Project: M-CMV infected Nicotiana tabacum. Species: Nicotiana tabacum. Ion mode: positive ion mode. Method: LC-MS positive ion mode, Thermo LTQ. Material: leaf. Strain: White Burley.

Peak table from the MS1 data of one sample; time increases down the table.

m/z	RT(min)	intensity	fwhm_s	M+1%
242.2	0.72	1.5e5	2	11
138.0	0.73	2.7e5	2	13
191.1	0.73	2.8e5	2	10
374.3	0.73	1.8e5	3	-
160.1	0.73	1.4e5	2	-
154.0	0.73	8.4e4	2	-
93.0	0.74	1.1e5	4	11
116.0	0.75	1.5e6	2	8
231.0	0.75	1.8e5	2	15
434.1	0.75	1.6e5	3	19
86.0	0.76	5.4e5	2	7
193.1	0.76	3.5e5	3	9
276.2	0.76	1.5e5	2	-
234.1	0.76	9.4e4	2	25
272.1	0.77	1.1e5	2	13
161.1	0.77	9.5e4	2	-
98.0	0.78	4.7e5	2	11
226.1	0.78	2.3e5	3	12
286.1	0.78	6.6e5	2	15
118.1	0.80	2.9e5	2	-
225.0	0.80	9.1e4	2	-
210.1	0.80	1.8e6	2	11
274.2	0.80	1.2e5	2	18
131.1	0.81	3.8e5	2	12
104.0	0.81	7.1e4	2	-
175.1	0.82	7.5e5	2	10
360.1	0.82	5.8e5	2	13
174.2	0.82	1.1e5	1	-
335.2	0.83	1.4e5	2	13
255.1	0.84	1.4e6	2	12
144.1	0.84	1.0e5	2	-
168.0	0.84	8.1e4	4	-
150.1	0.85	1.9e5	2	-
179.2	0.85	9.3e4	2	-
102.0	0.87	1.6e6	2	6
84.0	0.87	1.3e6	3	7
330.2	0.87	1.4e5	2	13
152.0	0.88	1.1e6	3	6
135.0	0.88	1.8e5	4	-
322.0	0.88	1.1e5	3	25
133.0	0.88	8.4e4	6	-
161.1	0.89	1.5e5	2	19
136.0	0.91	5.4e6	2	7
330.2	0.92	1.2e5	2	-
163.1	0.95	3.5e5	2	15
146.0	0.95	6.6e5	2	-
118.0	0.96	3.9e6	2	7
244.1	0.96	3.1e5	2	12
234.9	0.96	1.2e5	1	14
515.4	0.98	3.5e5	2	32
130.0	0.99	4.9e5	2	9
256.1	0.99	3.0e5	2	12
186.1	1.00	7.8e4	2	-
91.0	1.00	7.0e4	19	-
219.1	1.01	7.0e4	3	-
189.1	1.03	9.0e4	5	-
132.1	1.05	4.8e5	2	-
168.1	1.05	2.6e5	2	-
170.0	1.08	5.6e6	2	9
338.9	1.08	2.7e5	1	19
149.1	1.09	4.6e6	2	11
296.8	1.09	1.0e5	2	21
515.4	1.10	4.7e5	2	27
130.1	1.10	8.9e4	2	-
240.2	1.11	5.6e5	1	16
153.0	1.12	2.6e7	2	7
305.0	1.12	9.1e5	2	19
304.2	1.12	3.4e5	2	-
150.1	1.13	5.1e5	2	13
411.4	1.13	2.3e5	3	30
206.2	1.13	2.1e5	3	-
124.0	1.13	1.4e5	2	12
102.1	1.15	3.9e5	2	-
240.2	1.15	3.2e5	1	-
119.1	1.15	1.3e5	2	-
114.1	1.15	8.2e4	2	-
341.2	1.15	7.8e5	2	17
179.1	1.15	2.0e5	2	21
515.4	1.15	1.9e5	2	-
163.1	1.16	1.2e8	2	9
325.9	1.16	1.2e6	2	8
323.6	1.16	3.0e5	3	-
322.7	1.16	1.6e5	3	-
362.8	1.16	9.1e4	2	24
440.8	1.16	7.1e4	3	46
323.1	1.17	3.2e5	4	-
360.9	1.17	2.9e5	2	39
195.1	1.17	8.2e4	3	-
93.0	1.21	6.1e5	4	7
222.1	1.21	3.1e5	4	14
341.3	1.21	1.7e5	2	-
515.5	1.21	1.5e5	2	19
235.5	1.21	1.3e5	3	-
323.6	1.22	1.5e5	2	-
235.8	1.24	1.5e5	7	-
515.4	1.27	2.5e6	2	30
258.2	1.27	3.2e5	1	-
210.0	1.27	2.3e5	6	10
159.1	1.27	1.4e5	17	-
202.2	1.28	4.7e5	2	16
